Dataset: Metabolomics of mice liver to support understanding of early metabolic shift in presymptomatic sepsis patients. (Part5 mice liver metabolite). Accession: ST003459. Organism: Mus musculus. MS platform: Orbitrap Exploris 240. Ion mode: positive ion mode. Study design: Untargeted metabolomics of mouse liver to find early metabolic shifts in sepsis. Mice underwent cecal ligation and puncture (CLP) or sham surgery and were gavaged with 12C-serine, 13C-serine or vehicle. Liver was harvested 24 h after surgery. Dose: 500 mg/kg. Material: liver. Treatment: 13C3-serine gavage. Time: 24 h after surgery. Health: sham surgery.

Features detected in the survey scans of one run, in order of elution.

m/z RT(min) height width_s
298.082 8.94 4.1e5 3
299.062 8.94 2.9e5 3
411.094 8.94 2.2e5 3
149.045 8.94 2.1e5 3
181.071 8.94 2.0e5 3
177.993 8.95 1.4e5 41
120.102 8.95 1.1e5 10
330.210 8.96 1.9e5 5
252.997 8.96 1.0e5 10
181.050 8.97 4.8e5 4
317.115 8.97 4.0e5 3
359.290 8.97 3.3e5 3
278.888 8.97 1.2e5 14
239.163 8.97 1.2e5 12
694.496 8.97 1.1e5 9
282.883 8.97 1.1e5 6
228.232 8.97 1.0e5 14
165.091 8.97 9.9e4 8
125.096 8.97 9.5e4 7
233.211 8.98 5.5e5 4
207.174 8.98 1.7e5 12
222.112 8.98 1.6e5 24
100.112 8.98 1.3e5 10
476.307 8.98 1.1e5 11
134.959 8.98 1.0e5 6
682.290 8.99 5.3e5 14
381.298 8.99 3.3e5 12
332.331 8.99 3.2e5 3
553.408 8.99 1.9e5 22
258.279 8.99 1.2e5 3
129.055 9.01 3.8e5 4
217.143 9.01 3.0e5 9
176.972 9.01 1.4e5 16
269.211 9.01 1.3e5 6
415.211 9.01 1.0e5 7
169.122 9.01 1.0e5 10
399.235 9.02 6.0e5 4
359.243 9.02 3.0e5 4
277.237 9.02 2.8e5 4
698.263 9.02 2.4e5 12
